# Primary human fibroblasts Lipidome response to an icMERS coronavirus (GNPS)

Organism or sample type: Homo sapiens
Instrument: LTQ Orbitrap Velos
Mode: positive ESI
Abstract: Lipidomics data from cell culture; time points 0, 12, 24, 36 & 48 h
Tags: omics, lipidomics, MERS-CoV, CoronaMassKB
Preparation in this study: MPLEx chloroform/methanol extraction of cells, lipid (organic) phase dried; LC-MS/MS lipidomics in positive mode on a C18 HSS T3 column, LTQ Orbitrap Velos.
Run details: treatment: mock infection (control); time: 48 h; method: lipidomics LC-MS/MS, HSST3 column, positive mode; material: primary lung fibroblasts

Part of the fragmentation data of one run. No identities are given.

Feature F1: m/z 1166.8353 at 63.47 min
mz:539.6036 int:40.40
mz:540.5745 int:43.38
mz:542.6021 int:56.70
mz:556.4774 int:100.00
mz:558.5913 int:35.07
mz:582.7194 int:27.21
mz:583.9339 int:74.10
mz:584.5980 int:50.08
mz:590.6186 int:29.11
mz:937.9624 int:29.96
mz:1106.8590 int:36.01
mz:1109.0956 int:32.27
mz:1131.1039 int:31.00
mz:1149.0950 int:97.63

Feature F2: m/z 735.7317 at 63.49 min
mz:184.0464 int:100.00
mz:185.0298 int:12.93
mz:550.6471 int:4.28
mz:593.7684 int:4.75
mz:594.6848 int:41.36
mz:630.6943 int:5.98
mz:648.6953 int:8.73
mz:652.8019 int:4.14
mz:653.7726 int:5.21
mz:677.7316 int:4.27
mz:691.7266 int:4.27
mz:716.8059 int:12.06
mz:717.7798 int:21.70
mz:718.7834 int:6.82

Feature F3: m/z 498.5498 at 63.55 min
mz:479.7681 int:100.00
mz:480.7031 int:5.99

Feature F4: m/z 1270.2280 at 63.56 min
mz:633.0464 int:18.87
mz:634.6907 int:21.73
mz:643.6853 int:37.33
mz:644.4415 int:19.17
mz:660.3635 int:17.79
mz:774.7212 int:54.54
mz:775.9733 int:17.64
mz:1024.3073 int:18.51
mz:1037.8994 int:24.15
mz:1147.3846 int:14.20
mz:1207.4756 int:20.30
mz:1241.3514 int:14.26
mz:1252.1454 int:100.00
mz:1253.3883 int:51.66

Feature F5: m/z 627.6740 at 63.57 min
mz:132.1381 int:19.70
mz:496.5442 int:100.00
mz:627.6786 int:2.66

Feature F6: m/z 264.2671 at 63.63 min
mz:109.0078 int:2.27
mz:132.1256 int:100.00
mz:133.1296 int:62.79
mz:135.1209 int:3.07
mz:146.0652 int:3.42
mz:147.1749 int:3.33
mz:205.1114 int:2.14
mz:222.2159 int:2.31
mz:245.2910 int:4.25
mz:246.2620 int:5.24
mz:247.2556 int:8.76

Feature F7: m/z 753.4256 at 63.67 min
mz:340.0506 int:18.09
mz:361.4021 int:36.57
mz:362.2796 int:2.20
mz:379.4194 int:100.00
mz:380.0880 int:4.06
mz:392.3965 int:4.95
mz:393.3808 int:4.14
mz:622.7891 int:2.08
mz:697.6328 int:16.00
mz:734.9165 int:3.16
mz:735.8838 int:13.16
mz:736.5015 int:32.25

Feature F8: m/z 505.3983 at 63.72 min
mz:123.1181 int:5.64
mz:125.1001 int:5.38
mz:137.1825 int:6.95
mz:165.0949 int:5.20
mz:179.1702 int:5.34
mz:193.1633 int:6.29
mz:393.3781 int:5.72
mz:407.4967 int:6.56
mz:421.5176 int:6.82
mz:447.5400 int:5.86
mz:449.4293 int:7.78
mz:486.6660 int:9.69
mz:487.5779 int:100.00
mz:488.5938 int:15.65

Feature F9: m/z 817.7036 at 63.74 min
mz:184.0633 int:100.00
mz:185.0732 int:22.57
mz:186.0278 int:8.99
mz:799.8292 int:29.83

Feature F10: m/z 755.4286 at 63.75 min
mz:340.0164 int:16.22
mz:341.1688 int:18.98
mz:342.0497 int:14.20
mz:363.4367 int:31.10
mz:379.4037 int:100.00
mz:380.4589 int:55.52
mz:624.9500 int:8.84
mz:684.7296 int:3.39
mz:696.6270 int:6.26
mz:698.7034 int:9.23
mz:699.7876 int:4.71
mz:736.5188 int:11.46
mz:737.7971 int:31.93
mz:738.5543 int:82.42

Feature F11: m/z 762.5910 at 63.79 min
mz:184.0921 int:100.00
mz:185.0759 int:12.25
mz:186.0800 int:3.07
mz:577.7385 int:2.35
mz:621.6991 int:2.75
mz:743.8566 int:2.58
mz:744.8772 int:5.08

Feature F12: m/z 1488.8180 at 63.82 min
mz:786.7942 int:19.21
mz:889.6219 int:17.57
mz:928.7927 int:21.29
mz:1128.1587 int:22.05
mz:1231.8339 int:19.89
mz:1276.5725 int:17.36
mz:1305.2869 int:21.45
mz:1306.3533 int:29.17
mz:1347.3032 int:100.00
mz:1348.3195 int:78.32
mz:1366.1578 int:15.61
mz:1425.4125 int:21.95
mz:1429.3287 int:38.99
mz:1470.6531 int:25.98
